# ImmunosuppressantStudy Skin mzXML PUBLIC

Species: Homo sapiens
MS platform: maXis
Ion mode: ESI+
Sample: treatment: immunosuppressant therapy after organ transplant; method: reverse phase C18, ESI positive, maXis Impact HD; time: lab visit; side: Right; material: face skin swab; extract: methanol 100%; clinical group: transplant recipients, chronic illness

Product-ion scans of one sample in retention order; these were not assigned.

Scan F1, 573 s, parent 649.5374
649.5372:100 647.4903:15 646.5085:9 647.4351:8 283.2614:8 362.2414:6 367.2269:5 281.2475:4 181.0858:4 647.7748:4 149.1065:3 253.2183:3 319.2085:3 151.0779:3 237.1466:3 363.2102:3 503.3659:3 255.2353:3 477.3125:3 589.5243:3 195.1236:3 293.1768:3 579.4572:3 621.4119:3 307.1982:3 341.2332:3 393.2550:3 150.0637:3 229.1301:3 307.1457:3 335.2925:3 369.2041:3 401.3365:3 128.0574:3 477.4387:3 181.1676:2

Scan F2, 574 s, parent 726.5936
726.5949:100 377.2285:18 573.4565:16 269.2488:15 281.2454:14 284.2653:14 723.5786:14 359.2235:13 149.0979:12 283.2603:11 309.2778:11 724.5744:10 242.2228:10 233.1477:9 95.0854:9 469.3018:9 574.4478:9 410.2099:8 280.1620:8 417.2226:8 323.2166:8 517.2681:8 724.4751:8 724.5225:8 241.2135:8 279.1556:8 429.2648:8 277.1342:8 445.3402:8 158.1044:7 283.1572:7 137.0928:7 165.1039:7 315.1547:7 689.5323:7 87.0467:6

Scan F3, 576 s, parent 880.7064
281.2477:100 880.7091:21 282.2510:19 253.2158:16 267.2333:8 133.0859:7 177.1118:6 219.2101:5 121.1011:5 254.2188:5 879.0917:5 309.2782:4 325.2731:4 185.1528:3 878.5906:3 135.1166:3 213.2213:3 245.2265:3 107.0849:3 117.0880:2 263.2351:2 137.1320:2 95.0850:2 283.2569:2

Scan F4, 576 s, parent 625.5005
625.5004:100 283.2645:25 623.5206:18 345.2003:16 623.4687:15 622.0310:12 183.0620:12 151.1138:12 228.2023:11 343.2221:10 167.1088:10 329.3276:8 369.2351:7 175.1497:7 622.5095:7 113.0625:7 243.1718:7 313.1370:7 375.1941:7 623.0254:7 177.0895:7 201.1246:7 226.1492:7 303.2280:7 133.1026:7 199.1244:7 309.1869:7 569.3856:7 199.1469:6 203.1433:6 229.2202:6 293.1730:6 319.1996:6 621.9921:6 223.0920:6 256.2432:6

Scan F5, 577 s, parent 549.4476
549.4448:100 305.1385:17 298.3475:14 547.3514:14 547.4180:13 165.0908:10 338.0141:10 211.0293:10 447.2832:10 77.0312:9 139.0796:9 192.9706:9 217.1132:9 159.1199:9 194.0177:9 349.3737:9 503.4337:9 123.1167:9 125.0956:9 533.3284:9 109.1020:8 113.0603:8 335.1862:8 361.1557:8 302.2115:7 546.3809:7 193.0105:6 331.1494:6

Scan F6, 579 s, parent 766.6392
255.2313:100 227.1998:76 283.2629:61 485.2830:34 445.2933:25 284.2627:25 269.2465:24 281.2511:19 307.1892:19 363.2155:16 256.2317:15 561.4438:15 766.6277:15 297.2762:15 257.2390:14 183.0994:13 447.2958:13 223.1329:12 764.8672:12 151.1117:12 764.4970:12 267.1581:12 271.1709:11 764.5651:11 282.2488:11 123.0820:11 264.1964:11 463.3005:11 763.5781:10 228.2034:10 251.1769:10 365.2072:10 513.3068:10 133.0952:9 228.0696:9 399.2954:9

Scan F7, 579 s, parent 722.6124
255.2313:100 256.2344:17 283.2622:12 227.1987:10 722.6146:4 241.2154:4 257.2365:4 269.2467:3

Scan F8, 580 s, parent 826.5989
283.2617:100 255.2309:64 284.2658:41 269.2490:27 270.2477:20 824.5869:17 824.6270:15 298.2803:15 256.2355:13 285.2739:13 489.2927:12 822.7032:12 823.6810:10 823.5250:10 177.1090:10 824.6829:9 823.6252:9 309.2002:9 239.2341:9 385.2152:8 99.0396:8 241.2128:8 543.2822:8 207.1003:7 117.0890:7 541.3218:7 211.0956:7 101.0601:7 824.0596:7 824.4448:7 169.0882:6 361.1967:6 399.2871:6 806.0090:6 478.3164:6 487.2991:6

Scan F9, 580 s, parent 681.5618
681.5619:100 255.2318:8 284.2664:4 283.2639:3 241.2159:3 227.1994:3 256.2340:3 399.2115:2 269.2458:2 270.2509:2 679.5447:2 277.1350:1 285.2702:1 271.2549:1 207.1369:1 175.1394:1 242.2206:1 207.0930:1 551.3205:1 664.4525:1 167.1069:1 343.2583:1 383.2161:1 115.0786:1 679.3759:1 233.1747:1 495.2556:1 281.2506:1 356.1805:1 677.1644:1 312.2964:1 179.1062:1 111.0823:1 416.3580:1 153.0887:1 168.1056:1

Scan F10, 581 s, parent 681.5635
681.5638:100 255.2314:33 256.2354:11 283.2648:9 227.2028:5 284.2660:4 678.5403:2 285.2705:2 679.5461:2 401.2272:2 271.2524:2 270.2502:2 607.3869:1 257.2408:1 269.2492:1 228.2045:1 125.0941:1 241.2169:1 345.2395:1 399.2150:1 345.2038:1 207.1374:1 175.1302:1 117.0922:1 255.1172:1 552.3292:1 217.1163:1 678.5860:1 297.2806:1 255.1621:1 99.0850:1 110.1049:1 227.1505:1 313.1947:1 229.1570:1 343.2113:1

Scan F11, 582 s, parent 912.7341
269.2491:100 255.2323:96 283.2625:77 227.2007:49 912.7303:40 256.2327:29 270.2525:29 284.2661:16 910.7000:13 297.2812:12 241.2174:12 228.2057:12 177.1126:12 299.2563:10 89.0618:9 117.0877:8 909.5792:8 133.0890:7 629.4091:7 910.6455:7 300.2621:7 311.2875:7 387.3178:7 627.3954:6 157.1317:6 538.3998:6 401.3203:6 703.5170:6 299.2898:5 301.2705:5 597.4024:5 153.0923:5 909.6666:5 117.0589:5 310.2875:5 601.3432:5

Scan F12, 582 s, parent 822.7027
283.2635:100 269.2473:49 255.2316:27 284.2675:19 297.2792:12 311.2952:10 822.7014:8 270.2497:7 241.2163:6 307.2600:6 133.0855:4 298.2831:4 285.2733:4 256.2334:3 177.1141:3 117.0910:3 308.2684:2 227.1980:2 401.3253:2

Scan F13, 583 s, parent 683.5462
683.5469:100 681.5667:25 256.2371:5 255.2320:4 403.2485:2 283.2638:1 167.1076:1 399.2139:1 115.0746:1 233.1792:1 228.2027:1 363.2573:1 311.2973:1 209.0779:1 117.0911:1 227.2040:1 505.3232:1 149.0984:1 284.2671:1 401.2307:1 680.5865:1 175.1336:1 679.4574:1 297.2814:1 257.2403:1 307.2645:1 389.2495:1 400.2091:1 496.3262:1 545.3734:1 291.2069:1 585.3274:1

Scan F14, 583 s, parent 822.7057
283.2645:100 269.2490:29 284.2679:16 255.2336:12 822.7055:9 311.2954:8 297.2794:6 270.2536:4 241.2175:3 298.2865:3 327.2882:2 133.0867:2 312.2974:2 177.1127:2

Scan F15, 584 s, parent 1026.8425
145.1232:100 289.2404:10 146.1254:9 217.1787:9 281.2446:6 361.2956:6 137.1053:6 290.2430:5 145.0833:5 433.3617:5 1024.7250:5 505.4048:5 249.1973:4 169.0376:4 177.1158:4 353.2239:4 117.0880:4 222.0958:4 522.3708:4 1022.7830:4 252.1326:4 267.2349:4 392.2107:4 585.4238:4 485.3008:4 853.6012:4 218.1838:3 228.2125:3 309.2843:3 333.1676:3 517.3879:3 578.4723:3 1023.7443:3 253.2121:3 362.2144:3 415.2078:3

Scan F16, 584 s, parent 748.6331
281.2490:100 282.2517:25 267.2336:18 253.2166:15 219.2115:8 748.6323:6 237.2220:5 121.1024:4 283.2546:4 268.2372:3 309.2802:3 185.1560:3 220.2147:3 135.1175:2 177.1132:2 191.1800:2 254.2227:2 325.2771:2 123.1160:2

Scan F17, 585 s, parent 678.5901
255.2328:100 283.2633:37 227.2012:24 256.2364:18 269.2480:11 284.2697:10 241.2189:7 675.5269:5 676.5261:4 228.2026:4 257.2459:4 133.0885:3 177.1158:3 496.2712:3 281.2466:3 167.1022:3 663.4546:3 311.2957:3 674.5182:3 675.4303:3 233.1712:2 554.3632:2 229.2058:2 365.2068:2 377.1733:2 391.2447:2 187.1132:2 646.4478:2 95.0857:2 107.0694:2 460.4155:2

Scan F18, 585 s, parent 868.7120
255.2331:100 269.2486:66 283.2634:44 227.2021:39 868.7082:31 256.2367:19 228.2046:13 270.2506:12 866.9351:11 866.6818:10 866.2588:10 133.0864:9 117.0911:9 866.5959:8 89.0576:7 284.2675:7 583.4557:7 311.2928:6 621.4095:6 865.6539:5 285.2813:5 796.5635:5 241.2168:5 257.2442:5 297.2838:5 177.1115:5 127.1460:5 227.1456:5 327.2039:5 505.3259:5 623.4359:5 737.4999:4 244.2299:4 329.1547:4 141.1744:4 563.3782:4

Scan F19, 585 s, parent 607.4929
605.5125:100 607.4916:91 605.4280:14 255.2331:13 283.2664:8 256.2399:7 605.3847:7 109.0967:7 295.1656:7 353.1039:7 294.1230:7 179.0914:6 549.4556:6 121.1037:6 281.2512:6 123.0752:6 137.0632:6 353.2985:6 113.0588:6 125.0962:6 195.1020:6 168.1144:5 175.0714:5 234.1164:5 237.0906:5 605.3160:5 309.1672:5 573.4775:5 421.2274:5 269.2550:4 319.1891:4 297.1446:4 309.2752:4 537.2756:4

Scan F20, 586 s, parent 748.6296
281.2481:100 253.2172:40 267.2326:18 282.2524:16 254.2180:12 269.2479:11 748.6272:10 219.2114:8 237.2228:7 227.1999:6 209.1923:6 177.1161:6 309.2823:6 746.5652:5 121.1019:5 745.5660:5 310.2821:5 283.2530:5 745.5016:4 268.2347:4 746.6094:4 135.1149:4 101.0724:4 81.0704:4 149.1297:4 217.1634:4 95.0832:3 141.0901:3 255.2315:3 133.0884:3 228.2055:3 109.1026:3 213.1864:3 185.1541:3 325.2699:3 378.2364:3

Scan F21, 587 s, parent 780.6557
269.2479:100 283.2631:78 255.2323:74 241.2157:23 270.2505:20 284.2682:15 780.6533:15 256.2344:13 297.2784:10 778.6702:7 133.0858:7 311.2970:7 177.1113:6 227.1990:6 242.2210:6 175.1341:4 117.0930:4 111.1187:4 285.2686:4 778.5934:4 777.5540:4 203.1270:4 257.2473:3 379.2092:3 389.2406:3 777.6273:3 176.0365:3 267.8413:3 469.3061:3 239.1498:3 737.4955:3 429.2890:3 471.3013:3 747.6097:3 327.1944:3 203.1549:3

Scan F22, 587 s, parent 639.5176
639.5174:100 637.5370:15 256.2354:3 255.2327:2 329.2088:1 229.2054:1 242.2104:1 283.2648:1 284.2683:1 111.0809:1 257.2368:1 367.1812:1 127.0928:1 636.5626:1 136.1248:1 145.1043:1 223.0932:1 357.2047:1 555.4263:1 485.3917:1 227.2048:1 278.1064:1 191.0668:1 309.2818:1 313.1378:1 133.0857:1 209.1161:1 353.1701:1 387.7299:1 527.3993:1 135.0812:1 195.0568:1 225.1135:1 282.1059:1 293.1290:1 135.1177:1

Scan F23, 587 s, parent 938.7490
281.2476:100 253.2168:26 938.7513:24 267.2322:18 282.2525:12 295.2604:12 135.1217:10 161.1185:8 309.2776:8 325.2728:8 219.2121:8 227.2356:8 89.0584:7 255.2324:6 117.0937:6 269.2417:6 246.2312:6 141.0643:5 315.2845:5 254.2210:5 111.0800:5 315.1369:5 936.7358:5 283.2573:5 296.2629:5 353.1589:5 935.6730:5 95.0912:5 122.1009:5 738.4916:5 209.1977:5 235.1742:5 273.1834:5 591.3098:5 99.0465:4 133.0901:4

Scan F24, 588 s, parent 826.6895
255.2322:100 269.2484:50 283.2640:33 256.2352:22 227.2002:18 824.6820:14 270.2497:11 284.2653:6 241.2162:6 177.1119:5 826.6782:4 89.0599:3 228.2027:3 133.0863:3 117.0907:3 285.2706:3 257.2418:2 183.2096:2 312.3007:2

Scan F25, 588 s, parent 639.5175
639.5174:100 637.5364:14 255.2314:5 256.2347:4 283.2646:1 227.2032:1 637.6253:1 257.2372:1 229.2078:1 269.2445:1 285.2688:1 311.2958:1 233.0698:1 228.2063:1 357.2338:1 411.3071:1

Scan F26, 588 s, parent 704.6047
281.2481:100 282.2512:15 253.2154:13 267.2327:10 219.2113:6 309.2791:5 704.5976:4 237.2198:4 121.1004:4 95.0837:3 254.2207:3 283.2553:2 135.1165:2 123.1165:2 295.2598:2 391.2480:2

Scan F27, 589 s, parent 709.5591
709.5595:100 707.5787:17 401.2313:4 282.2514:3 281.2476:3 255.2297:2 361.2375:2 283.2522:1 191.1769:1 706.5516:1 151.1109:1 153.0913:1 254.2197:1 269.2482:1 126.0979:1 707.1738:1 267.1594:1 209.1211:1 400.2955:1 223.1326:1 183.1000:1 587.4681:1 343.2359:1 706.4703:1 135.1177:1 143.0915:1 362.2386:1 407.2546:1 429.2580:1 279.1577:1 155.1023:1 253.2215:1 267.2345:1 309.2788:1 706.6116:1 139.0808:1

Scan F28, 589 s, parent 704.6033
281.2480:100 282.2504:20 253.2155:14 267.2323:11 219.2110:8 309.2778:8 121.0999:6 391.2489:4 254.2206:3 135.1167:3 95.0859:3 269.2469:3 701.5319:3 109.1013:3 704.6050:3 185.1521:3 213.1834:3 220.2144:2 361.2338:2 268.2389:2 97.0667:2 283.2545:2 133.0836:2 237.2190:2 307.2662:2

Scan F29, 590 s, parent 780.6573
255.2326:100 283.2636:56 269.2482:53 256.2356:16 284.2663:12 780.6546:12 270.2514:9 227.2005:7 311.2919:5 241.2171:5 778.6755:4 297.2805:3 133.0860:3 177.1125:2 257.2402:2 312.2996:2 271.2614:2 299.2581:2

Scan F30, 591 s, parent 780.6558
255.2320:100 283.2634:94 269.2481:65 284.2670:27 227.2002:17 256.2358:10 270.2505:10 780.6552:8 311.2947:7 778.6761:6 297.2798:6 241.2152:6 228.2032:3 312.2975:3 89.0591:3 177.1097:3 133.0868:3 285.2725:3 117.0907:2

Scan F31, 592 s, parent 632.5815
283.2630:100 255.2293:31 269.2484:31 284.2675:22 319.1852:15 256.2326:8 297.2759:7 320.1913:6 209.0772:6 347.2183:5 348.2264:5 285.2699:4 298.2777:3 270.2521:3 345.2395:3 211.0871:3 284.2346:2 281.2483:2 319.2222:2 379.1834:2 99.1217:2 351.2448:2

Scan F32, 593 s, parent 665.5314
665.5323:100 663.5473:7 281.2482:3 311.2928:2 220.2103:1 283.2601:1 282.2487:1 311.2513:1 650.6028:1 225.1047:1 211.0959:1 149.0880:1 563.3681:1 241.1325:1 662.5115:1 87.0427:1 98.0741:1 123.0835:1 203.1289:1 321.2426:1 451.3776:1 460.3490:1 629.9484:1 137.1317:1 269.2490:1 301.2220:1 307.0682:1 323.2015:1 351.1700:1 122.1067:1 165.0958:1 253.2200:1 193.1254:1 255.2161:1 364.2693:1 411.2968:1

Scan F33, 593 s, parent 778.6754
283.2626:100 269.2474:21 284.2664:15 255.2320:15 311.2937:13 778.6724:8 297.2777:7 133.0851:5 227.2016:4 270.2524:4 117.0903:3 312.2969:2 775.5928:2 298.2811:2

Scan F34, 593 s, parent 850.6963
281.2474:100 253.2146:23 282.2497:23 850.6954:18 267.2319:14 295.2625:12 309.2778:7 219.2113:6 133.0852:5 237.2219:4 117.0897:4 254.2202:4 123.1167:4 107.0855:4 268.2357:4 283.2548:4 310.2836:3 227.1953:3 177.1130:3 213.1875:3 111.0808:3 183.2105:3 263.2331:3 296.2677:3 97.1016:3 121.1025:3 135.1162:3 307.2570:2 191.1775:2 847.7001:2 134.0921:2 185.1526:2 97.0645:2 325.2727:2 235.2029:2 189.1629:2

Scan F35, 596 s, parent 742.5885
742.5883:100 740.6112:20 739.6085:14 575.4658:11 401.2282:8 257.2388:5 307.2622:5 107.9652:5 739.5107:4 117.0894:4 740.6726:4 385.2361:4 562.4981:3 343.0787:3 353.1627:3 430.2652:3 724.5079:3 613.5339:3 472.9413:3 194.9957:3 255.2302:3 256.2413:3 305.1774:3 201.1587:3 243.9429:3 190.0250:3 327.1957:3 472.2400:3 740.4495:3 299.9567:3 434.4557:3 462.2148:3 481.2974:3 549.3185:3 655.3267:3 738.5367:3

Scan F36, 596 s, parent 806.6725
281.2480:100 282.2516:26 309.2778:20 806.6688:19 99.0426:13 295.2635:13 267.2303:9 121.1004:9 310.2833:8 173.1528:7 219.2122:7 253.2150:7 803.5344:6 133.0858:5 268.2316:5 179.1869:5 227.2009:5 803.5979:5 804.5973:5 478.2092:4 788.5358:4 627.1539:4 177.1105:4 793.3580:4 149.1236:4 155.1002:4 235.2964:4 700.6295:4 199.1556:4 228.2073:4 470.8432:4 481.2057:4 91.9789:4 95.0846:4 117.0980:4 333.2426:4

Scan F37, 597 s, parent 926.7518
283.2631:100 255.2328:35 284.2675:25 926.7499:18 269.2476:15 256.2372:7 327.2856:4 285.2670:4 301.2708:4 580.5891:3 270.2545:3 515.4581:3 257.2481:3 175.0998:3 313.2696:3 177.1145:3 232.0058:3 923.6516:3 459.2939:3 213.2194:2 575.4681:2 222.1721:2 227.2649:2 378.8293:2 138.0648:2 671.5302:2 686.4956:2 133.0914:2 158.0794:2 161.0351:2 242.2117:2 240.2433:2 269.7088:2 644.3816:2 838.6586:2 117.0463:2
